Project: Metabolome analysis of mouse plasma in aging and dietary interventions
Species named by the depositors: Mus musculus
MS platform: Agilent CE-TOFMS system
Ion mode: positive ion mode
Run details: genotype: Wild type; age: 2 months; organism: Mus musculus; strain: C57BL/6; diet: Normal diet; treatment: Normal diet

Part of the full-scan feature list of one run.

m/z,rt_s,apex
64.020,809,2.9e3
311.254,811,5.3e3
182.033,811,3.2e3
83.149,811,2.4e3
130.157,812,4.0e3
67.238,812,3.0e3
297.245,812,2.6e3
67.545,812,2.3e3
267.234,812,2.2e3
129.029,813,9.6e3
67.318,813,2.7e3
65.780,815,1.3e4
97.202,815,2.3e3
101.009,815,2.9e3
385.291,815,2.5e3
165.014,817,2.6e3
133.075,817,9.2e3
116.996,817,5.0e3
55.037,819,1.0e4
65.996,819,8.6e3
66.879,819,3.4e3
129.033,821,1.0e4
297.239,821,3.2e3
182.033,821,3.0e3
66.253,822,7.4e3
64.975,822,2.5e3
67.162,823,4.0e3
165.015,823,2.6e3
101.013,823,2.4e3
116.996,824,5.3e3
162.995,825,3.4e3
101.009,825,2.7e3
65.883,826,1.1e4
66.964,826,3.2e3
84.962,826,2.4e3
116.986,827,4.3e3
425.219,827,7.0e3
55.037,829,1.0e4
67.021,829,3.2e3
51.106,829,2.4e3
